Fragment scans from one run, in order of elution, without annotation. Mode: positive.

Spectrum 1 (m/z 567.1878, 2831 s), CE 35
strong (>30%): 271.080 272.083 531.176 549.156
medium (5-30%): 187.069 434.105 487.235 503.206 513.316 517.185

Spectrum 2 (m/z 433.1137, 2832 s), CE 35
strong (>30%): 271.080

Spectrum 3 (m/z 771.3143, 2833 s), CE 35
strong (>30%): 752.140 753.179
medium (5-30%): 251.110 723.158 734.410 735.354

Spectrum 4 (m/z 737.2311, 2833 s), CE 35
strong (>30%): 271.100 433.096
medium (5-30%): 575.229

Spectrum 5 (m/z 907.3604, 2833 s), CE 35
strong (>30%): 333.203 721.267 791.361
medium (5-30%): 263.174 277.218 393.228 585.396 611.292 819.443 889.491

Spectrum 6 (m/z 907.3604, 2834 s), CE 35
strong (>30%): 333.166 721.249 791.335
medium (5-30%): 263.120 585.286 611.301 722.231 763.376 819.347 889.374

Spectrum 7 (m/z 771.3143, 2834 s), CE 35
strong (>30%): 753.168
medium (5-30%): 735.230 754.393
weak (<5%): 723.296

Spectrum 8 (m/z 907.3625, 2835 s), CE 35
strong (>30%): 333.232 721.278
medium (5-30%): 263.148 585.385 611.339 720.393 763.341 791.454 819.358 889.396

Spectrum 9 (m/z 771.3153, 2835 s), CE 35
strong (>30%): 753.197
medium (5-30%): 735.291 754.396
weak (<5%): 723.209

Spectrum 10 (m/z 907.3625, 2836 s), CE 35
strong (>30%): 333.136 721.228 791.316
medium (5-30%): 263.074 334.164 585.292 722.354 792.335 819.318 889.374

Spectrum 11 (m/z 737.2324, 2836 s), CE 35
strong (>30%): 271.070 433.104
medium (5-30%): 575.311

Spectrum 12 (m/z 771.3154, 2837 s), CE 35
strong (>30%): 753.184
medium (5-30%): 735.294 754.343
weak (<5%): 723.156

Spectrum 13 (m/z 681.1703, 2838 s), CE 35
strong (>30%): 301.070
medium (5-30%): 286.078 463.058
weak (<5%): 525.304

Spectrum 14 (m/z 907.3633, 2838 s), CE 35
strong (>30%): 333.200 721.259 791.315
medium (5-30%): 393.228 585.286 722.353 763.427 792.360 819.350 889.394

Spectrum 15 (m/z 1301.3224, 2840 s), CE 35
strong (>30%): 1282.411

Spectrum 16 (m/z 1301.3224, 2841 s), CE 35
strong (>30%): 599.394 651.016
medium (5-30%): 519.326 1139.543

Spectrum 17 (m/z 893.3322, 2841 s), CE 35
strong (>30%): 763.343 875.470
medium (5-30%): 537.295 575.186 596.789 693.590 745.292 837.099 849.438 881.048

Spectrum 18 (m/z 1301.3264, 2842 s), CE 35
strong (>30%): 1255.196

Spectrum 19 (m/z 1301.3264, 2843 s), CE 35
strong (>30%): 519.166 651.167
medium (5-30%): 783.052 836.838 987.200 1139.285 1271.252 1284.651

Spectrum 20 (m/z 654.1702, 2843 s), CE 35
strong (>30%): 271.101 272.119 273.071 520.342 521.157 522.218
medium (5-30%): 274.044 404.223 405.227 519.158

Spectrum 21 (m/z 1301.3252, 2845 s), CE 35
strong (>30%): 976.352 1009.594 1095.395

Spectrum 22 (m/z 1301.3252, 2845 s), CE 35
strong (>30%): 519.224 651.133
medium (5-30%): 783.104 1049.832

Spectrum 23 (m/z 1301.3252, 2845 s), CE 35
strong (>30%): 1074.851

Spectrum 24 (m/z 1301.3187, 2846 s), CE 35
strong (>30%): 1244.117

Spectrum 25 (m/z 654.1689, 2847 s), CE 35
strong (>30%): 271.078 272.078 273.066 520.166 521.179 522.195
medium (5-30%): 274.171 404.254 405.274 519.210

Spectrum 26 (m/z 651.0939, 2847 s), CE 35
strong (>30%): 271.106 519.125
medium (5-30%): 403.266

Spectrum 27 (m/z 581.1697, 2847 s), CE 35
strong (>30%): 519.394 545.214 562.529 563.252
medium (5-30%): 492.507 527.279 531.245 535.328 537.051 572.390

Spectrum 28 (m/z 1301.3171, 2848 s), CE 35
strong (>30%): 651.033 652.271 964.169 1024.238

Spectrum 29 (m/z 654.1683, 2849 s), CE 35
strong (>30%): 271.101 272.134 273.067 520.109 521.154 522.241
medium (5-30%): 274.134 519.180 567.257 568.287

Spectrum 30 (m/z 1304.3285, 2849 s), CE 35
strong (>30%): 1183.510 1256.901

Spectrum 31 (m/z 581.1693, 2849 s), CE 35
strong (>30%): 545.196 563.225
medium (5-30%): 287.277 438.943 515.318 519.346 537.253 551.019 562.414 571.603

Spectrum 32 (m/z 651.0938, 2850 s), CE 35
strong (>30%): 271.132 519.111
weak (<5%): 403.293 433.197 565.129

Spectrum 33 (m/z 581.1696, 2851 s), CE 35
strong (>30%): 519.409 545.239 562.639 563.278
medium (5-30%): 395.146 501.188 514.849 516.957 531.050 535.175

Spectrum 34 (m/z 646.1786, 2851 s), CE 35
strong (>30%): 586.096 598.588

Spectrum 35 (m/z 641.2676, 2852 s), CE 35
strong (>30%): 340.283 479.543

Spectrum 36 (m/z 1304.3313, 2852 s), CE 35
strong (>30%): 1196.672 1243.987

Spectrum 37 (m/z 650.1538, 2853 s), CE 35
strong (>30%): 612.286 621.103

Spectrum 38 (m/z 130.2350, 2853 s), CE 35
strong (>30%): 83.949
weak (<5%): 73.949

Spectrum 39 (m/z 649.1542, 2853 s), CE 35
strong (>30%): 451.299 457.397

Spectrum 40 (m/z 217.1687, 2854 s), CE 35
strong (>30%): 175.048 189.042 201.971 208.802

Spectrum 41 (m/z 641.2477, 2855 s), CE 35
strong (>30%): 407.449 497.595

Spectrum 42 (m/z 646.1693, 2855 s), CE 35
strong (>30%): 382.176 600.591

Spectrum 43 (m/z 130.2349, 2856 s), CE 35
strong (>30%): 83.838

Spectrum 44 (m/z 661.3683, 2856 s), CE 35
strong (>30%): 437.153 513.698 544.658 627.013 651.870 652.471

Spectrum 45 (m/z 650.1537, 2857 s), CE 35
strong (>30%): 621.490 632.350

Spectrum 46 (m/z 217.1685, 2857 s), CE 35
strong (>30%): 111.020 159.079 161.122 171.135 189.108

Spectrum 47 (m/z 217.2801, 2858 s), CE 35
strong (>30%): 158.892 201.786 208.081

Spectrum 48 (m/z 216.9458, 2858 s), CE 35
strong (>30%): 199.122 202.168
medium (5-30%): 160.767 185.202 189.032

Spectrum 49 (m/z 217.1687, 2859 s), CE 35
strong (>30%): 146.982 162.376

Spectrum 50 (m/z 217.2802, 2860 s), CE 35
strong (>30%): 111.124 171.163 199.007 207.550

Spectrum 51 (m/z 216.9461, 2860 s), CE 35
strong (>30%): 146.227 161.308 181.268 185.393 189.107

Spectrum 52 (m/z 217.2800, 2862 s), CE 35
strong (>30%): 140.876 199.084 201.851 207.671

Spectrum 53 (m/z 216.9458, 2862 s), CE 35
strong (>30%): 118.113 133.282 155.984 160.984 189.063

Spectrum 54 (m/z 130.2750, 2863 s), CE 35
strong (>30%): 83.919

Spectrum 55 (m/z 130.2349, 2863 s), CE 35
strong (>30%): 83.852

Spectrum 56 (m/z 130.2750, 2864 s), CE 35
strong (>30%): 83.846
weak (<5%): 73.966

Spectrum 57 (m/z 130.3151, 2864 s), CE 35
strong (>30%): 83.951
weak (<5%): 101.881

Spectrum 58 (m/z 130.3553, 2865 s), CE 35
strong (>30%): 83.852

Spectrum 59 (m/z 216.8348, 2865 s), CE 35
strong (>30%): 143.134 161.074 194.217 199.192 202.020

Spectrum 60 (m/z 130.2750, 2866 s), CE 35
strong (>30%): 83.945

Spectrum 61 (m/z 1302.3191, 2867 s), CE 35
strong (>30%): 672.191 1241.584

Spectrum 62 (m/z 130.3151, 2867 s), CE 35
strong (>30%): 83.916

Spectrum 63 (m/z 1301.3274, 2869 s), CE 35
strong (>30%): 1121.190 1139.098 1241.673 1283.831

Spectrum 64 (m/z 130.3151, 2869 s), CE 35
strong (>30%): 83.883
weak (<5%): 101.691 109.857

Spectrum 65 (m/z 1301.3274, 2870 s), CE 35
strong (>30%): 888.602 1283.629

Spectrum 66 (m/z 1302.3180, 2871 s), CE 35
strong (>30%): 1302.139

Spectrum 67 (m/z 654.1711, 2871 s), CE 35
strong (>30%): 271.095 272.100 273.063 520.305 521.166 522.214
medium (5-30%): 274.181 519.152 567.056 568.121

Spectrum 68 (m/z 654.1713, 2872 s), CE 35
strong (>30%): 271.057 272.128 273.101 521.158 522.212
medium (5-30%): 274.145 519.278 520.175 567.230 568.062

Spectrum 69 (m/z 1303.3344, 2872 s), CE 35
strong (>30%): 651.224 652.078 1006.109

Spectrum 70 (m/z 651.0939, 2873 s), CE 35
strong (>30%): 271.109 519.155
medium (5-30%): 433.114 565.128
weak (<5%): 475.162

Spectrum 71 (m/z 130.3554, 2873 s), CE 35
strong (>30%): 83.926
medium (5-30%): 84.887
weak (<5%): 73.995

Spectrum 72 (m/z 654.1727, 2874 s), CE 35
strong (>30%): 271.078 272.123 273.080 520.171 521.166 522.214
medium (5-30%): 274.067 519.221 567.173 568.118

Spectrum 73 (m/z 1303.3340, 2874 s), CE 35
strong (>30%): 519.469 651.026 652.053 1021.955 1096.712
medium (5-30%): 732.413 1244.032 1244.677

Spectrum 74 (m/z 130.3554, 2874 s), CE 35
strong (>30%): 83.930
medium (5-30%): 84.899

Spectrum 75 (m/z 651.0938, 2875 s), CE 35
strong (>30%): 271.066 519.168
medium (5-30%): 433.175 565.101
weak (<5%): 475.194

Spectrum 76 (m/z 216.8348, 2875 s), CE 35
strong (>30%): 132.166 189.088 202.122

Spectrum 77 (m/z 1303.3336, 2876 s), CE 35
strong (>30%): 489.298 652.111
medium (5-30%): 650.677

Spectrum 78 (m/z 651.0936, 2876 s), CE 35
strong (>30%): 271.114 519.149
medium (5-30%): 433.103 565.067
weak (<5%): 475.248

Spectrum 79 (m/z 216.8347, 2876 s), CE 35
strong (>30%): 133.120 202.143

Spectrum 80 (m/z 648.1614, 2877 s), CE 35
strong (>30%): 588.479

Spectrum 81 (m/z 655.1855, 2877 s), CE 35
strong (>30%): 271.184 272.108 273.065 274.127 522.171 523.218
medium (5-30%): 275.184 520.417 521.254 569.116

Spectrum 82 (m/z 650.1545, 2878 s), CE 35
strong (>30%): 618.028

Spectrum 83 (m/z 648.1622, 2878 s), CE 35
strong (>30%): 630.135

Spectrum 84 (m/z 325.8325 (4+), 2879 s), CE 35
strong (>30%): 269.146
medium (5-30%): 268.203
weak (<5%): 209.102 307.082

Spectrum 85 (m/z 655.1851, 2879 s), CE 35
strong (>30%): 271.186 272.085 273.138 274.144 521.163 522.152 523.134
medium (5-30%): 275.123 520.374 569.127

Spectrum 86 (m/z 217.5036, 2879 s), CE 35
strong (>30%): 202.103
medium (5-30%): 161.028 203.005

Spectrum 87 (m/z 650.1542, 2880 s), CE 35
strong (>30%): 507.451 632.312

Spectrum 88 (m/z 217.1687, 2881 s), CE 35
strong (>30%): 170.921 175.184 202.075
medium (5-30%): 90.875 132.964 171.907

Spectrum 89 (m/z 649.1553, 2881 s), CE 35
strong (>30%): 478.878 531.186

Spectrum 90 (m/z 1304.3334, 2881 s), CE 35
strong (>30%): 696.726

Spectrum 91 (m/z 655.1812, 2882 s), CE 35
strong (>30%): 271.086 272.105 273.091 274.124 521.293 522.182 523.243
medium (5-30%): 275.084 520.140 569.298

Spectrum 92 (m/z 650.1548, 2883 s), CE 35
strong (>30%): 533.296

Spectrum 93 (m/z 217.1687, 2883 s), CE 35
strong (>30%): 124.951 189.179 198.803 199.652 202.149 203.167
medium (5-30%): 137.122

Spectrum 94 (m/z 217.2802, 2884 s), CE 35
strong (>30%): 189.030 201.960
medium (5-30%): 117.041 128.653 154.974 159.052 163.013 173.057 198.930 208.088

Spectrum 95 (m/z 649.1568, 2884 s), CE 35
strong (>30%): 383.178 603.240 631.016

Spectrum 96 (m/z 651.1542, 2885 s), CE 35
strong (>30%): 271.135 272.150 273.174 521.144
medium (5-30%): 435.230 519.252 520.164 567.247
weak (<5%): 433.191 477.231

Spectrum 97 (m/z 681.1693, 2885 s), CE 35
strong (>30%): 301.134 549.131
medium (5-30%): 286.108 463.162 595.176
weak (<5%): 505.235

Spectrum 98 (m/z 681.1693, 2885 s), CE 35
strong (>30%): 301.135 549.176
medium (5-30%): 286.149 302.159 550.137 595.148
weak (<5%): 463.130 505.168

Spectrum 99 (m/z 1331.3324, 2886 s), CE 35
strong (>30%): 845.359 1244.624

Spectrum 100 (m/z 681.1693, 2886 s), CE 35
strong (>30%): 301.139 302.170 303.126 550.212 551.257
medium (5-30%): 287.160 549.221 596.050 597.278 665.220

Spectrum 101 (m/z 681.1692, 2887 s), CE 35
strong (>30%): 301.117 549.127
medium (5-30%): 286.203 463.129 595.087
weak (<5%): 505.250

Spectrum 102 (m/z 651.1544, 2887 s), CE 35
strong (>30%): 271.142 272.096 273.127 520.371 521.173
medium (5-30%): 435.112 477.305 519.212 567.210
weak (<5%): 434.180

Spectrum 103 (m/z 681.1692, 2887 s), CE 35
strong (>30%): 301.143 549.184
medium (5-30%): 286.227 302.122 463.178 595.137
weak (<5%): 505.157 550.238

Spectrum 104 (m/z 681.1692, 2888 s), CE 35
strong (>30%): 301.134 302.138 303.150 551.173
medium (5-30%): 286.051 287.148 465.247 549.220 550.171 597.152

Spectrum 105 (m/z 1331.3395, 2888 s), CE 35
strong (>30%): 1314.906

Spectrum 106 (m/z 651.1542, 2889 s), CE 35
strong (>30%): 271.115 272.158 273.189 521.160
medium (5-30%): 435.234 477.271 519.194 520.175 567.159

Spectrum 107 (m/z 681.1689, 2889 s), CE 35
strong (>30%): 301.134 302.136 303.133 550.308 551.194
medium (5-30%): 286.042 287.198 507.344 549.151 597.244

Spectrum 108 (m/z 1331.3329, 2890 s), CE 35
strong (>30%): 1021.359 1110.131

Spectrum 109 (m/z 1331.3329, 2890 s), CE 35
strong (>30%): 549.193 1053.962 1151.230 1313.450

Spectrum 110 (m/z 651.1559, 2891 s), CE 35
strong (>30%): 271.117 519.134
medium (5-30%): 565.151
weak (<5%): 433.210 475.263

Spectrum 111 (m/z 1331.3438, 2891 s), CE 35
strong (>30%): 1164.389

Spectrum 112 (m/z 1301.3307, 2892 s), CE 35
strong (>30%): 414.179 1234.313

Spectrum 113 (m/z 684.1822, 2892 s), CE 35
strong (>30%): 301.147 302.171 303.135 550.318 551.208
medium (5-30%): 286.078 304.190 549.248 552.138 597.180

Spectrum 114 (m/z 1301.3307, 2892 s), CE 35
strong (>30%): 988.410 1139.880 1147.142 1271.221 1283.275

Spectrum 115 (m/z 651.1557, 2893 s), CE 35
strong (>30%): 271.095 519.190
medium (5-30%): 433.205 565.110
weak (<5%): 475.269

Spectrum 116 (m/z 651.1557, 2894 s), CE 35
strong (>30%): 271.146 519.131
medium (5-30%): 565.091
weak (<5%): 433.194 475.278

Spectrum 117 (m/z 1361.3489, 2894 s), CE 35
strong (>30%): 605.117 1263.147

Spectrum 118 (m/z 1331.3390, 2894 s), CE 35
strong (>30%): 931.499 1260.480 1313.543

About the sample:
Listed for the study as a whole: Petroselinum crispum, blank sample
Acquired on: LTQ-FT (Thermo Fisher Scientific)
Sample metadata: treatment: cultivation shelf grown, 15N labeled; cultivar: Paramount; tissue: root; organism: Petroselinum crispum
Data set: LC-MS analysis of parsley
